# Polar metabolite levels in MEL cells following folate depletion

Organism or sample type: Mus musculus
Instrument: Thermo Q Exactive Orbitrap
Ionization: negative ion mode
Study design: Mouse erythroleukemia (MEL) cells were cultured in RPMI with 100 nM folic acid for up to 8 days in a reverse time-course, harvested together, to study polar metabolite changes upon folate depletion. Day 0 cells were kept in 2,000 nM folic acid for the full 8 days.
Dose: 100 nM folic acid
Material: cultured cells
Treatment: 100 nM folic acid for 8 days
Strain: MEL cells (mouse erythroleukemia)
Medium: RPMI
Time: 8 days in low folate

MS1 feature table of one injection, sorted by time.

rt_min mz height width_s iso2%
15.45 96.970 3.5e5 38 -
15.45 238.893 7.1e4 17 -
15.55 318.859 4.5e4 18 -
15.58 110.025 2.7e5 11 -
15.58 116.929 2.6e5 8 -
15.60 134.961 2.6e4 316 -
15.63 89.025 4.8e5 21 -
15.68 111.009 2.9e5 29 -
15.70 94.993 3.8e5 158 -
15.75 134.048 4.6e4 12 -
15.85 89.025 4.7e5 6 -
15.85 134.048 4.8e4 8 -
15.90 116.960 1.3e5 187 -
15.90 125.901 2.7e4 29 -
15.95 110.025 2.6e5 11 -
15.98 90.972 3.5e5 14 -
16.01 134.048 5.2e4 8 -
16.06 98.967 1.0e5 156 -
16.08 96.978 1.3e5 14 -
16.11 88.004 1.0e5 176 -
16.13 96.970 3.4e5 44 -
16.13 110.025 2.5e5 8 -
16.21 134.048 6.0e4 23 -
16.28 95.980 1.9e5 12 -
16.33 85.013 2.5e4 8 -
16.36 99.009 1.8e5 92 -
16.38 101.025 3.2e5 71 -
16.38 110.025 2.7e5 12 -
16.38 96.978 1.3e5 23 -
16.38 188.955 2.5e4 193 -
16.41 105.020 1.9e5 18 -
16.56 89.025 5.2e5 42 -
16.58 110.025 2.7e5 18 -
16.58 111.009 2.6e5 44 -
16.58 134.048 5.3e4 32 -
16.66 125.900 2.5e4 9 -
16.68 89.025 5.2e5 8 -
16.74 90.972 3.5e5 26 -
16.74 148.962 2.9e4 193 -
16.76 96.978 1.2e5 15 -
16.81 96.970 3.3e5 47 -
16.84 89.025 4.8e5 15 -
16.86 129.020 5.2e5 14 -
16.94 84.009 5.0e5 8 -
16.94 96.978 1.0e5 14 -
17.01 116.929 4.1e5 56 -
17.01 196.904 3.3e4 151 -
17.04 328.926 2.0e5 196 -
17.04 195.906 1.2e5 225 -
17.06 273.884 4.6e4 110 -
17.06 350.862 3.9e4 113 -
17.09 90.972 3.3e5 26 -
17.09 272.884 2.3e5 201 -
17.09 120.973 2.2e5 27 -
17.19 89.025 4.9e5 17 -
17.19 176.936 3.7e4 165 -
17.21 105.020 1.9e5 116 -
17.21 251.948 2.4e4 143 -
17.29 134.048 4.4e4 18 -
17.31 90.972 3.3e5 6 -
17.36 407.904 2.6e4 115 -
17.39 110.025 2.8e5 24 -
17.39 111.009 2.5e5 11 -
17.41 101.025 3.4e5 98 -
17.41 90.972 3.4e5 26 -
17.41 124.041 8.8e4 371 -
17.46 414.847 2.5e4 94 -
17.49 134.048 4.1e4 14 -
17.52 114.056 9.0e4 92 -
17.52 392.865 3.2e4 130 -
17.54 89.025 4.9e5 11 -
17.57 406.904 1.1e5 196 -
17.62 96.970 3.0e5 23 -
17.62 110.025 2.9e5 17 -
17.62 117.020 2.5e5 68 -
17.62 111.009 2.5e5 21 -
17.62 192.912 4.3e4 220 -
17.69 250.948 1.9e5 177 -
17.79 314.887 7.8e4 201 -
17.79 134.048 4.9e4 14 -
17.79 114.934 2.4e4 156 -
17.82 90.972 3.4e5 21 -
17.82 110.025 2.9e5 20 -
17.82 329.926 3.3e4 156 -
17.92 116.929 4.3e5 66 -
17.94 120.973 2.7e5 29 -
17.94 117.929 5.5e4 177 -
17.97 84.009 4.5e5 54 -
17.97 96.970 2.8e5 30 -
17.97 96.978 1.1e5 41 -
17.97 134.048 4.3e4 11 -
18.02 95.980 1.6e5 29 -
18.02 118.009 3.0e4 36 -
18.09 110.025 2.9e5 15 -
18.09 96.978 1.1e5 8 -
18.09 154.973 2.8e4 81 -
18.17 122.968 1.8e5 27 -
18.25 154.960 1.0e5 177 -
18.25 276.902 3.3e4 60 -
18.27 110.025 2.7e5 5 -
18.27 254.920 1.1e5 139 -
18.27 96.978 9.9e4 11 -
18.27 134.048 4.1e4 24 -
18.30 101.025 3.3e5 30 -
18.30 99.009 1.5e5 38 -
18.32 354.880 6.0e4 151 -
18.35 336.870 2.8e4 210 -
18.40 172.971 3.2e5 195 -
18.40 90.972 3.1e5 24 -
18.40 134.048 4.3e4 11 -
18.40 157.910 3.7e4 30 -
18.42 89.025 5.2e5 26 -
18.42 120.973 2.8e5 14 -
18.45 122.968 2.1e5 6 -
18.45 112.936 7.9e4 216 -
18.52 156.909 1.8e5 33 -
18.52 114.952 6.7e4 271 -
18.52 158.909 6.1e4 33 -
18.52 160.911 6.0e4 32 -
18.52 294.913 3.3e4 33 -
18.55 376.862 5.1e4 57 -
18.60 90.972 2.8e5 19 -
18.62 146.966 3.2e5 23 -
18.65 316.895 3.3e4 26 -
18.65 382.866 3.0e4 11 -
18.65 482.826 2.5e4 17 -
18.67 116.036 8.4e4 197 -
18.67 113.036 4.8e4 391 -
18.67 388.866 3.1e4 6 -
18.67 371.872 2.4e4 6 -
18.70 129.020 4.8e5 45 -
18.70 96.970 3.0e5 32 -
18.70 105.020 2.0e5 32 -
18.70 98.967 1.0e5 40 -
18.70 134.048 5.1e4 12 -
18.70 391.869 2.5e4 9 -
18.72 194.953 8.5e4 55 -
18.72 389.873 2.7e4 8 -
18.75 110.025 3.4e5 32 -
18.75 662.774 3.9e4 6 -
18.75 576.805 3.0e4 10 -
18.75 182.932 2.7e4 9 -
18.75 176.942 2.5e4 7 -
18.77 156.944 2.9e5 20 -
18.77 140.966 1.9e5 26 -
18.77 101.981 8.3e4 26 -
18.77 682.773 5.7e4 10 -
18.77 644.788 4.1e4 9 -
18.77 746.752 3.6e4 6 -
18.77 160.062 3.6e4 121 -
18.77 470.840 3.3e4 9 -
18.77 222.881 2.8e4 10 -
18.77 82.030 2.5e4 21 -
18.77 142.964 2.5e4 10 -
18.80 95.980 1.8e5 24 -
18.80 160.965 6.8e4 15 -
18.80 901.373 4.8e4 6 -
18.80 629.790 3.9e4 10 -
18.80 841.720 3.4e4 7 -
18.80 108.046 3.2e4 113 -
18.82 130.088 1.8e5 52 -
18.82 180.959 1.5e5 17 -
18.82 109.041 1.0e5 14 -
18.82 114.056 1.0e5 66 -
18.82 138.020 7.7e4 395 -
18.82 234.946 3.5e4 27 -
18.82 300.918 3.4e4 18 -
18.82 86.025 3.3e4 47 -
18.82 206.938 2.6e4 13 -
18.84 200.958 4.7e5 54 -
18.84 262.908 1.2e5 23 -
18.84 138.942 8.5e4 22 -
18.84 515.832 6.7e4 12 -
18.84 74.962 4.6e4 4 -
18.87 178.976 6.6e4 18 -
18.87 182.956 3.7e4 10 -
18.89 101.025 4.2e5 30 -
18.89 188.929 3.1e5 24 -
18.89 111.009 3.1e5 55 -
18.89 117.020 3.1e5 171 -
18.89 244.906 1.9e5 21 -
18.89 364.875 1.5e5 41 -
18.89 450.843 8.7e4 10 -
18.89 894.706 5.8e4 10 -
18.92 100.983 2.4e5 11 -
18.92 332.902 2.1e5 26 -
18.92 250.921 1.9e5 11 -
18.92 100.041 1.6e5 118 -
18.92 88.041 1.4e5 163 -
18.92 434.845 1.0e5 9 -
18.92 292.909 8.5e4 12 -
18.92 412.888 8.5e4 9 -
18.92 112.041 7.8e4 34 -
18.94 136.041 1.6e5 193 -
18.94 188.869 1.1e5 11 -
18.94 408.856 8.8e4 10 -
18.96 122.963 5.1e5 11 -
18.96 344.878 1.9e5 36 -
18.96 188.956 1.2e5 13 -
18.96 232.925 1.1e5 16 -
